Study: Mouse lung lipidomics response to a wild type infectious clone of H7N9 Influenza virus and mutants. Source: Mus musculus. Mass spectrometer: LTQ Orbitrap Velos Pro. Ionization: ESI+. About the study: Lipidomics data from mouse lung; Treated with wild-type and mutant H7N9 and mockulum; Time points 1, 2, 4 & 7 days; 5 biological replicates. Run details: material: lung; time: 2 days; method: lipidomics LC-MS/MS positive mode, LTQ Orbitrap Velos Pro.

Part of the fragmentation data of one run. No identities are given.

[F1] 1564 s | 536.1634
- 147.0653/3
- 149.0441/61
- 167.0546/14
- 221.0831/12
- 223.0623/10
- 225.0415/4
- 239.0934/6
- 281.0498/74
- 299.0604/100
- 326.9637/7
- 341.0165/11
- 344.9747/27
- 359.0269/15
- 415.0347/39

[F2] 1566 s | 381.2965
- 137.0642/5
- 151.1983/6
- 269.2313/23
- 279.2331/5
- 319.2137/5
- 321.2906/18
- 323.3221/8
- 325.3023/44
- 335.3732/8
- 336.4137/8
- 345.3539/20
- 346.2428/6
- 363.3104/100
- 364.3686/21

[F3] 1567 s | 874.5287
- 590.2735/10
- 613.9801/5
- 689.7421/100
- 756.7280/7
- 757.6218/5
- 769.4663/5
- 773.7021/10
- 787.5609/29
- 815.6774/8
- 824.7104/5
- 838.6394/13
- 842.7135/10
- 856.6107/50
- 857.8264/6

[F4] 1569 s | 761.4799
- 183.9809/35
- 185.0130/6
- 203.0759/5
- 219.1209/100
- 281.0605/4
- 282.0676/4
- 506.1456/6
- 576.5939/19
- 632.4321/8
- 687.6938/5
- 688.4235/10
- 718.4015/4
- 743.5376/12
- 744.4387/28

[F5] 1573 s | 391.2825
- 71.0799/13
- 113.0518/33
- 148.9422/100
- 166.9301/21
- 233.1099/2
- 251.1013/3
- 259.8470/2
- 261.0157/26
- 279.0892/97
- 331.1034/2
- 333.1484/2
- 346.1961/2
- 373.2243/11
- 374.0799/3

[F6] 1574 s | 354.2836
- 103.0885/100
- 119.0983/1
- 175.0460/72
- 266.9866/7
- 291.2639/1
- 309.2538/3
- 336.2180/11
- 337.2216/34
- 337.8892/1

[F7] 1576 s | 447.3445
- 99.1147/16
- 141.1000/91
- 149.0114/12
- 180.9835/10
- 289.0989/100
- 307.1550/38
- 307.9221/5
- 384.4042/5
- 387.3693/11
- 388.4178/6
- 402.3481/6
- 411.3637/6
- 429.4057/26
- 431.2515/96

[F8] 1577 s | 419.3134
- 127.0403/53
- 148.9231/13
- 195.1135/9
- 265.2654/10
- 275.0558/100
- 293.1155/32
- 313.2387/5
- 355.9144/5
- 363.1344/5
- 374.1815/7
- 377.2143/7
- 383.4580/5
- 401.2918/43
- 402.3615/7

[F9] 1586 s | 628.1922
- 207.0417/7
- 223.0286/34
- 241.0822/5
- 269.2312/5
- 341.2792/58
- 342.3330/13
- 355.0625/26
- 371.0929/100
- 389.0716/6
- 445.0675/33
- 592.5416/5
- 593.1756/35
- 610.4445/12
- 611.3343/14

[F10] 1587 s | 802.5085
- 184.0401/8
- 599.5222/4
- 603.6100/11
- 617.5424/100
- 661.6613/10
- 704.6653/8
- 715.4843/5
- 728.5128/4
- 742.6221/4
- 743.6033/4
- 766.6871/3
- 770.6172/5
- 784.5898/37
- 785.6008/7

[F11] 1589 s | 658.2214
- 207.0820/8
- 223.0171/25
- 224.0163/8
- 225.0780/14
- 355.0166/22
- 356.1199/13
- 357.0620/36
- 371.0898/57
- 372.0889/41
- 373.0754/100
- 445.0834/17
- 446.2021/13
- 447.1496/51
- 595.1596/33

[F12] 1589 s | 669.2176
- 341.2014/33
- 483.3655/20
- 484.4770/69
- 545.5128/24
- 571.5551/52
- 588.4971/23
- 609.4282/25
- 610.6514/38
- 611.5078/22
- 613.3995/100
- 623.4990/22
- 650.5185/32
- 651.4261/84
- 652.4244/16

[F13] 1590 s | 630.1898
- 223.0670/28
- 224.0323/10
- 225.1154/14
- 355.0963/11
- 357.0592/13
- 371.1153/42
- 372.1185/29
- 373.0466/100
- 445.3098/10
- 447.1065/26
- 594.4307/11
- 595.1739/60
- 612.5194/11
- 613.2794/17

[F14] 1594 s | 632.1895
- 223.0459/22
- 225.0781/24
- 357.0696/23
- 359.2097/21
- 372.3285/29
- 373.1193/100
- 374.0933/29
- 375.1010/71
- 447.2595/34
- 574.3201/25
- 597.0982/93
- 613.5288/36
- 614.4847/56
- 615.4031/36

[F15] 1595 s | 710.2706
- 318.2548/28
- 371.1796/35
- 525.5443/66
- 623.5164/71
- 629.5553/25
- 647.5864/81
- 650.3043/33
- 654.4667/31
- 664.7559/42
- 665.5743/100
- 668.6736/26
- 675.6034/26
- 692.6075/59
- 693.3804/31

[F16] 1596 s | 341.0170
- 81.0708/19
- 109.0547/16
- 123.0327/19
- 137.0337/14
- 151.1169/13
- 267.1873/62
- 281.2314/45
- 285.2242/100
- 295.2344/16
- 299.2156/17
- 322.3011/17
- 323.2121/57
- 324.9883/23
- 326.0136/22

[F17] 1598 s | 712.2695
- 373.1952/15
- 525.5278/17
- 527.4655/14
- 614.6256/38
- 625.4893/30
- 626.6732/25
- 631.4647/19
- 649.5288/46
- 652.4019/31
- 666.5906/22
- 667.5945/23
- 676.3635/22
- 694.4825/100
- 695.3778/33

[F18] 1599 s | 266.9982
- 123.0748/7
- 155.0736/9
- 169.0668/13
- 192.9420/9
- 207.1403/12
- 209.1133/5
- 211.0510/20
- 221.1552/16
- 225.1097/10
- 231.0783/15
- 239.1803/11
- 248.0893/6
- 249.0873/100
- 250.0243/6

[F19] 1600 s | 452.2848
- 258.2062/8
- 279.1957/6
- 307.1889/3
- 360.0359/4
- 378.3249/3
- 389.3275/15
- 392.3314/8
- 394.2964/4
- 406.1025/4
- 407.2187/100
- 416.4178/4
- 417.3256/4
- 434.2586/55
- 435.2084/36

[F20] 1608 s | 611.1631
- 149.0443/30
- 221.0834/38
- 222.0837/16
- 239.0943/15
- 281.0497/16
- 282.0504/13
- 285.0085/44
- 286.0088/28
- 299.0611/18
- 300.0610/17
- 355.0684/70
- 356.0691/100
- 401.9831/15
- 416.0361/11

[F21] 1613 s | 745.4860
- 150.9492/6
- 163.1115/7
- 184.0721/100
- 185.0765/8
- 186.0322/7
- 219.1737/25
- 238.9152/6
- 352.8332/6
- 377.7440/6
- 389.7179/6
- 461.1997/7
- 463.2173/8
- 473.2288/8
- 487.2056/8

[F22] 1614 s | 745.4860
- 184.0419/4
- 203.1607/6
- 219.1501/100
- 409.1829/2
- 559.5905/2
- 560.4799/5
- 604.5713/8
- 647.5581/5
- 671.4056/2
- 672.4915/8
- 685.3752/2
- 686.5591/3
- 727.5125/19
- 728.4459/46

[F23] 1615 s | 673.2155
- 374.2805/12
- 400.3364/30
- 574.6824/18
- 575.5764/41
- 578.2304/15
- 585.5993/12
- 613.3579/33
- 615.4172/17
- 628.6369/18
- 637.6486/34
- 638.4330/18
- 654.9054/13
- 655.6600/100
- 656.6515/25

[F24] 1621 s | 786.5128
- 184.0926/20
- 207.9313/3
- 282.2760/3
- 601.5352/100
- 602.5398/4
- 627.5148/4
- 645.5538/21
- 688.6521/8
- 727.5605/8
- 730.4976/3
- 750.7667/8
- 754.5579/3
- 768.5605/26
- 769.4469/4

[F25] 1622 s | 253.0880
- 137.1134/5
- 153.0679/4
- 169.0407/6
- 175.0738/9
- 193.1129/17
- 194.2198/4
- 195.0815/65
- 197.1283/13
- 207.1698/16
- 210.9828/87
- 217.1462/28
- 225.2031/6
- 235.0810/100
- 235.7748/9

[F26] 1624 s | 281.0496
- 151.0821/5
- 169.1569/4
- 175.1659/3
- 206.1793/4
- 207.1718/7
- 217.1600/4
- 221.1284/52
- 223.1779/5
- 225.2578/4
- 235.1786/20
- 239.0600/13
- 245.1783/25
- 263.1965/100
- 264.2506/15

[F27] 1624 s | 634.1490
- 95.0851/4
- 109.1007/7
- 163.8030/2
- 184.0722/6
- 192.1637/3
- 212.2408/2
- 274.2184/2
- 361.9246/2
- 422.0500/2
- 431.3738/2
- 450.2268/2
- 458.2379/2
- 626.6922/2
- 634.1476/100

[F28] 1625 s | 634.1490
- 293.2859/14
- 378.3603/18
- 449.3012/23
- 493.4953/17
- 535.3974/15
- 536.5371/44
- 574.4636/20
- 575.5710/14
- 576.4518/28
- 589.4208/41
- 599.2650/19
- 615.6607/51
- 616.5991/79
- 617.5317/100

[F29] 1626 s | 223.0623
- 95.0510/3
- 109.0681/4
- 139.1187/4
- 163.0004/5
- 164.0921/3
- 165.2146/3
- 167.1245/3
- 177.0364/34
- 177.8790/2
- 181.0899/3
- 187.0638/6
- 195.1389/3
- 205.1489/45
- 206.9295/100

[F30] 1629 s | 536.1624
- 147.0649/3
- 149.0442/54
- 167.0546/13
- 221.0831/11
- 223.0622/10
- 225.0416/4
- 239.0940/5
- 281.0499/73
- 299.0605/100
- 326.9644/6
- 341.0161/10
- 344.9748/23
- 359.0269/16
- 415.0349/41

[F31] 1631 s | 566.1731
- 223.0549/16
- 281.0752/20
- 297.1115/11
- 371.0101/13
- 372.2708/20
- 425.2762/12
- 481.3596/9
- 503.4351/18
- 520.3320/11
- 521.2939/100
- 530.3601/16
- 547.5600/26
- 548.4314/50
- 549.4371/31

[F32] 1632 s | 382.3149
- 103.0862/100
- 125.1669/3
- 175.0350/40
- 222.1707/3
- 319.2978/6
- 322.3893/12
- 323.3452/53
- 324.2756/4
- 337.2152/25
- 341.3367/22
- 346.1422/5
- 350.1808/4
- 364.3294/62
- 365.3647/10

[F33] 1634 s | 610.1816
- 149.0441/10
- 167.0543/2
- 184.0718/3
- 221.0834/21
- 239.0937/9
- 281.0497/11
- 285.0081/14
- 299.0603/14
- 344.9751/2
- 355.0683/100
- 400.9835/6
- 415.0346/9
- 418.9925/4
- 489.0527/3

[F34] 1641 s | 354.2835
- 103.0838/100
- 119.1125/1
- 173.9976/1
- 175.0766/77
- 266.9763/6
- 294.2412/2
- 296.2624/1
- 309.1902/4
- 318.2437/1
- 335.6550/2
- 337.2112/35

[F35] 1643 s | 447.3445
- 99.0857/15
- 141.0599/62
- 148.9488/11
- 279.1926/10
- 289.1551/91
- 307.1722/39
- 335.1970/35
- 384.2805/10
- 388.3542/10
- 402.3326/15
- 429.3868/30
- 430.2233/10
- 431.1293/100
- 447.3462/14

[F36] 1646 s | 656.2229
- 207.0157/9
- 223.0096/24
- 297.1227/5
- 355.0688/38
- 371.1029/100
- 389.2064/4
- 429.1058/4
- 445.1132/37
- 577.1662/2
- 593.1912/27
- 598.6359/2
- 611.5214/2
- 637.6135/3
- 638.5581/6

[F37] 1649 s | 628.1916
- 269.1726/11
- 341.2903/100
- 342.2618/30
- 355.1429/7
- 371.0380/15
- 445.0991/9
- 529.4486/9
- 547.5000/9
- 565.5496/20
- 570.2812/7
- 583.2692/10
- 609.4922/11
- 610.5731/28
- 611.4192/17

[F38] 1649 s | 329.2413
- 98.9838/79
- 116.9677/10
- 123.0404/2
- 137.0572/1
- 174.9913/3
- 181.0828/1
- 183.0617/3
- 187.1110/2
- 195.0349/19
- 197.0775/2
- 255.1184/5
- 268.2620/12
- 268.9469/2
- 329.2415/100

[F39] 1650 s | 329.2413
- 137.0338/4
- 175.0148/10
- 177.0782/6
- 187.0414/6
- 195.0742/4
- 197.1412/4
- 251.0031/57
- 252.9979/100
- 255.1234/10
- 268.2742/14
- 269.2933/7
- 284.2842/11
- 311.2486/33
- 312.1812/9

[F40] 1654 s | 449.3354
- 242.9497/8
- 291.2084/6
- 313.2201/7
- 330.2592/7
- 386.2386/10
- 389.1764/22
- 390.3102/8
- 391.2468/20
- 404.2259/36
- 407.8575/6
- 413.3698/10
- 431.2622/100
- 432.2219/14
- 433.1328/23

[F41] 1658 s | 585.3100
- 195.0150/100
- 337.2296/13
- 373.9913/13
- 391.0923/12
- 453.4055/13
- 504.3250/22
- 521.4570/14
- 522.5223/25
- 525.3177/31
- 527.3051/29
- 540.4623/43
- 566.7079/29
- 567.3988/93
- 568.4352/17

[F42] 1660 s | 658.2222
- 223.0222/28
- 267.0610/31
- 357.0416/48
- 371.2026/62
- 372.1460/52
- 373.0804/100
- 392.3579/46
- 445.2443/19
- 446.1854/21
- 447.1356/63
- 517.6263/28
- 595.4326/56
- 640.5193/67
- 641.5042/42

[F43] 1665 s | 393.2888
- 113.0996/30
- 114.0899/26
- 148.9557/74
- 149.9475/63
- 150.9494/40
- 154.9843/28
- 167.9869/16
- 169.0271/15
- 262.1186/15
- 263.1663/13
- 279.2243/16
- 280.1935/53
- 281.1129/100
- 375.3047/40

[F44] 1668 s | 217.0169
- 115.0639/6
- 129.0232/15
- 133.0439/7
- 155.1308/57
- 157.0672/100
- 157.9594/10
- 160.9820/20
- 171.1916/12
- 173.0216/66
- 175.1666/14
- 175.9965/72
- 189.1452/15
- 199.1112/78
- 200.1356/12

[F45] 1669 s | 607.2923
- 216.9694/14
- 265.2643/1
- 266.2745/1
- 323.2335/18
- 413.2820/100
- 414.2090/3
- 551.4714/1
- 588.5230/1
- 589.4904/5

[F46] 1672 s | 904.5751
- 620.4164/10
- 719.6044/18
- 764.0261/11
- 800.4955/18
- 817.6246/100
- 818.8491/15
- 819.5754/14
- 845.8561/18
- 854.7640/11
- 856.7549/18
- 868.6427/15
- 869.8020/10
- 886.6735/46
- 887.7202/54

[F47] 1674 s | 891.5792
- 219.2234/73
- 440.3191/31
- 496.3158/23
- 524.3979/34
- 552.3217/50
- 607.1845/23
- 704.5869/22
- 706.7429/100
- 770.6180/55
- 804.6135/64
- 831.6292/26
- 845.7422/37
- 861.7080/98
- 873.6132/99

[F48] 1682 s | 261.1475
- 94.1064/38
- 118.1078/50
- 139.9694/39
- 155.8547/45
- 187.1433/100
- 203.1462/59
- 203.7816/41
- 243.2088/77

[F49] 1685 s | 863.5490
- 208.0457/10
- 524.6933/9
- 579.3199/8
- 656.7420/23
- 677.7948/10
- 678.6823/100
- 762.6163/10
- 765.6855/9
- 776.6067/66
- 778.9553/9
- 787.4883/9
- 804.6003/16
- 805.8674/8
- 845.5167/36

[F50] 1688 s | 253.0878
- 123.0614/5
- 169.0286/7
- 175.0638/4
- 176.9973/5
- 179.1613/5
- 193.0552/20
- 195.0711/53
- 197.1258/9
- 207.2318/17
- 210.9959/81
- 217.1310/31
- 225.1095/5
- 235.1357/100
- 235.9994/5

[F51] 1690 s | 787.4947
- 183.9518/64
- 524.3984/20
- 601.8028/15
- 602.5717/100
- 646.5872/19
- 689.6199/19
- 724.4272/12
- 727.4604/9
- 742.4011/11
- 743.6365/9
- 769.0247/14
- 769.6686/47
- 770.5923/14
- 778.1180/8

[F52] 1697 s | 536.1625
- 147.0650/3
- 149.0441/53
- 167.0545/12
- 221.0833/10
- 223.0625/9
- 239.0936/6
- 281.0498/72
- 299.0604/100
- 326.9632/4
- 341.0164/9
- 344.9746/24
- 355.0676/3
- 359.0267/15
- 415.0348/46

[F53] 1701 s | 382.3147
- 103.0867/100
- 175.0804/54
- 238.2014/3
- 322.2708/10
- 323.2747/11
- 324.2173/6
- 337.2727/23
- 338.1779/5
- 339.2443/4
- 341.3481/4
- 346.2396/7
- 347.3550/5
- 364.2899/42
- 365.3011/5

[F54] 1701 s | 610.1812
- 149.0442/41
- 167.0547/9
- 184.0722/8
- 221.0834/54
- 225.0418/7
- 239.0942/25
- 266.9976/13
- 281.0498/29
- 285.0084/100
- 299.0605/51
- 344.9745/19
- 355.0684/88
- 400.9830/26
- 418.9946/14

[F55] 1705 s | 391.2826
- 71.0683/12
- 113.0775/30
- 141.1636/1
- 148.9781/100
- 166.9590/19
- 233.1731/4
- 247.0827/1
- 261.0145/25
- 265.2182/1
- 278.1184/2
- 279.1257/91
- 279.9592/1
- 289.1964/2
- 373.3628/3

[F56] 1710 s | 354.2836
- 88.1229/1
- 103.0951/100
- 163.1059/1
- 175.0621/74
- 222.1690/1
- 266.9843/6
- 294.2834/1
- 309.2062/3
- 336.3908/9
- 337.2183/31

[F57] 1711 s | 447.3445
- 99.0715/13
- 141.0294/60
- 149.0018/5
- 289.0801/91
- 307.1195/34
- 384.3226/4
- 387.1368/5
- 389.2506/4
- 402.3329/5
- 411.2195/3
- 429.3705/26
- 430.3946/7
- 431.1100/100
- 447.3403/5

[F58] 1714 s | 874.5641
- 575.6724/8
- 590.2856/7
- 662.5978/5
- 688.8043/6
- 689.7283/100
- 701.6310/5
- 774.5759/5
- 787.5234/46
- 806.5775/5
- 824.5537/7
- 830.5081/5
- 838.5509/11
- 856.6410/37
- 857.5952/11

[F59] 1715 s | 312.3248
- 152.1135/7
- 183.0573/10
- 185.1287/14
- 238.1912/8
- 252.1265/14
- 253.2731/12
- 254.1234/9
- 267.1111/32
- 268.2289/8
- 276.1884/18
- 277.1527/10
- 284.2755/17
- 294.1930/100
- 295.1875/41

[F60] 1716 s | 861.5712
- 107.0487/43
- 120.9655/4
- 163.1110/83
- 184.0722/21
- 207.9971/27
- 213.0899/14
- 219.1732/100
- 380.1808/12
- 486.2208/27
- 498.2203/19
- 592.2615/32
- 676.5325/7
- 774.5126/7
- 861.5736/29
